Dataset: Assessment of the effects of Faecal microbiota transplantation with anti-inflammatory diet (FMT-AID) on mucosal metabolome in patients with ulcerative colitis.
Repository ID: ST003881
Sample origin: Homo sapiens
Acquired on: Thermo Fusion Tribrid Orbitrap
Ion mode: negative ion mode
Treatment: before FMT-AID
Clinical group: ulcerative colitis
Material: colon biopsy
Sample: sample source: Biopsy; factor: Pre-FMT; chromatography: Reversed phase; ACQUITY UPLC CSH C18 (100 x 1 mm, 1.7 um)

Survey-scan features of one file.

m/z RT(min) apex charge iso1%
474.0732 4.37 2.6e5 1 21
593.1469 4.37 1.8e5 1 26
308.9943 4.37 1.7e5 1 9
392.1200 4.37 1.7e5 1 16
428.0678 4.37 1.4e5 1 16
283.0686 4.40 1.4e6 1 11
164.0716 4.40 8.8e5 1 9
232.0592 4.40 3.6e5 1 11
294.0298 4.40 3.3e5 1 11
116.9284 4.43 1.1e6 - -
274.0934 4.43 1.8e5 1 13
571.1310 4.46 1.0e6 1 21
587.1260 4.46 3.5e5 1 22
296.1002 4.46 1.6e5 1 11
91.0035 4.52 5.4e6 - -
89.0243 4.55 1.6e6 - -
116.9284 4.55 1.1e6 - -
366.1308 4.55 1.4e5 1 16
91.0035 4.61 5.5e6 - -
112.9855 4.64 1.0e6 - -
298.0699 4.64 1.5e5 1 10
651.0975 4.67 2.5e5 1 23
91.0035 4.70 5.4e6 - -
116.9284 4.72 1.1e6 - -
281.0781 4.72 3.7e5 1 14
225.0881 4.72 1.6e5 1 11
158.0822 4.72 1.3e5 - -
91.0035 4.75 5.5e6 - -
278.1069 4.78 1.8e5 - -
309.1093 4.78 1.6e5 1 16
267.0737 4.78 1.2e5 - -
572.1151 4.81 1.9e5 1 20
116.9284 4.84 1.1e6 - -
112.9855 4.87 1.0e6 - -
259.1301 4.87 1.3e5 1 13
91.0035 4.93 5.5e6 - -
218.1035 4.96 2.2e6 1 10
286.0910 4.96 1.9e5 1 11
727.4002 5.08 1.4e5 1 38
91.0035 5.14 5.7e6 - -
415.2312 5.14 7.8e5 1 16
89.0242 5.20 1.6e6 - -
116.9284 5.20 1.1e6 - -
91.0035 5.23 5.7e6 - -
112.9855 5.23 1.1e6 - -
117.0555 5.29 8.5e5 1 5
382.1006 5.29 1.9e5 1 15
145.0505 5.35 2.3e5 - -
271.0702 5.38 7.0e5 1 13
333.0407 5.38 1.8e5 1 16
339.0576 5.38 1.7e5 1 15
91.0035 5.41 5.5e6 - -
203.0826 5.41 7.7e5 1 12
497.1891 5.47 1.7e5 1 20
227.1402 5.50 2.5e5 1 14
91.0035 5.53 5.7e6 - -
112.9855 5.58 1.1e6 - -
181.0506 5.58 5.5e5 1 9
190.0543 5.67 3.5e5 1 7
91.0035 5.79 5.9e6 - -
190.0510 5.79 2.8e5 1 11
392.1200 5.79 2.0e5 - -
416.2153 5.91 2.8e5 1 17
635.4128 5.91 2.8e5 1 34
410.1571 5.94 1.5e5 1 17
137.0243 5.97 1.4e6 1 8
259.1301 6.00 4.6e5 1 12
91.0035 6.09 5.7e6 1 0
89.0243 6.09 1.5e6 - -
146.9658 6.15 1.5e5 - -
181.0506 6.18 5.2e5 1 9
220.0649 6.18 1.3e5 - -
91.0035 6.24 5.8e6 - -
206.0459 6.27 1.5e6 1 8
293.1145 6.33 2.0e5 1 15
252.0879 6.35 1.3e5 1 12
174.9560 6.41 1.1e6 1 4
221.9469 6.44 2.2e5 1 5
112.9855 6.47 1.2e6 - -
91.0035 6.50 5.8e6 - -
121.0293 6.53 2.8e5 1 8
758.8693 6.62 1.3e5 2 76
312.1567 6.62 1.2e5 1 14
650.7915 6.65 2.7e5 2 66
91.0035 6.68 5.7e6 - -
91.0035 6.71 5.6e6 - -
188.0928 6.74 2.4e5 1 9
194.0459 6.77 2.1e6 - -
91.0035 6.86 5.8e6 - -
195.0492 6.89 2.2e5 1 5
259.1301 6.89 1.9e5 1 13
91.0035 6.92 5.6e6 - -
91.0035 7.01 5.7e6 - -
89.0243 7.04 1.4e6 - -
394.1621 7.07 1.6e5 1 19
190.0510 7.10 4.0e5 1 11
440.2558 7.10 1.4e5 1 24
241.1195 7.12 3.1e5 1 11
330.2036 7.12 1.8e5 1 15
165.0192 7.15 2.9e5 1 8
112.9854 7.21 1.1e6 - -
116.9284 7.27 1.0e6 - -
131.0712 7.27 8.1e5 1 6
460.2415 7.27 4.2e5 1 19
696.3579 7.33 1.9e5 1 34
112.9855 7.42 1.0e6 - -
845.8871 7.42 1.8e5 2 80
89.0243 7.48 1.3e6 - -
116.9284 7.51 1.0e6 - -
527.2150 7.51 2.0e5 1 32
329.1244 7.57 3.1e5 1 18
165.0556 7.60 5.1e5 1 10
91.0035 7.66 5.5e6 - -
674.3733 7.66 4.1e5 1 33
204.0666 7.66 1.3e5 - -
91.0035 7.75 5.5e6 - -
183.0662 7.75 2.8e5 1 10
179.0349 7.75 1.3e5 1 8
89.0243 7.78 1.2e6 - -
247.0824 7.78 1.4e5 1 10
116.9283 7.81 9.9e5 - -
173.0819 7.81 3.1e5 1 9
724.3258 7.81 2.6e5 2 67
364.1879 7.81 2.0e5 1 18
112.9854 7.84 1.0e6 - -
202.1085 7.84 7.7e5 1 10
449.2043 7.84 6.1e5 1 22
443.2877 7.90 2.5e5 1 20
815.9216 7.98 1.3e5 2 73
171.0662 8.01 4.9e5 1 9
236.0929 8.01 4.3e5 1 13
91.0035 8.13 5.6e6 - -
343.1400 8.16 1.3e6 1 18
487.2412 8.16 1.5e5 1 22
297.1345 8.16 1.4e5 1 17
261.1345 8.16 1.3e5 - -
173.0819 8.19 1.2e5 1 8
116.9284 8.22 9.1e5 - -
569.3672 8.25 2.8e5 1 28
193.0507 8.31 1.6e7 1 11
261.0383 8.31 1.4e6 1 11
323.0087 8.31 2.3e5 1 14
409.0907 8.31 2.2e5 1 26
329.0257 8.31 1.9e5 1 15
187.0976 8.40 1.2e6 1 9
137.0243 8.46 5.8e5 1 8
359.1250 8.46 1.9e5 1 20
145.0869 8.46 1.5e5 1 9
112.9855 8.49 1.2e6 - -
91.0035 8.55 5.3e6 - -
116.9284 8.55 1.0e6 - -
130.9440 8.55 8.7e5 - -
89.0243 8.61 9.6e5 - -
115.9206 8.61 7.7e5 - -
214.1449 8.61 1.3e5 - -
91.0035 8.67 5.0e6 - -
116.9283 8.75 1.0e6 - -
454.2214 8.75 1.3e5 1 20
112.9855 8.78 1.3e6 - -
232.0594 8.78 1.4e5 - -
100.9335 8.81 8.4e5 - -
201.1132 8.81 3.2e5 1 12
112.9855 8.87 1.3e6 - -
242.9436 8.90 2.6e5 - -
310.9312 8.90 1.2e5 - -
115.9206 8.93 9.2e5 - -
112.9854 8.96 1.4e6 - -
228.1606 8.96 2.3e5 - -
248.9606 9.08 1.4e5 - -
269.0457 9.08 1.3e5 1 17
385.2233 9.11 3.8e5 1 20
179.0713 9.11 2.8e5 1 11
251.0926 9.11 1.9e5 - -
91.0035 9.14 4.9e6 - -
130.9440 9.14 1.1e6 - -
230.9970 9.14 2.1e5 1 9
215.1289 9.14 2.0e5 - -
221.0820 9.17 2.4e5 1 13
242.1763 9.26 3.9e6 1 14
313.1195 9.26 3.3e5 1 18
310.1638 9.26 2.8e5 - -
251.1290 9.26 2.5e5 1 12
349.2022 9.26 2.2e5 1 19
249.1134 9.26 1.8e5 1 14
193.0870 9.29 1.1e6 1 12
369.2284 9.29 8.5e5 1 22
390.2499 9.29 6.0e5 1 20
367.2127 9.29 2.1e5 - -
253.1446 9.32 6.5e5 1 16
251.0926 9.32 3.8e5 1 13
207.1027 9.32 3.3e5 - -
383.2440 9.32 3.2e5 1 22
351.2179 9.38 1.0e7 1 22
419.2052 9.38 7.6e5 1 20
660.1678 9.38 7.4e5 1 38
414.2134 9.38 6.3e5 1 22
387.1945 9.38 5.9e5 1 21
333.2073 9.38 5.6e5 1 19
451.1430 9.38 4.3e5 - -
315.1967 9.38 2.1e5 - -
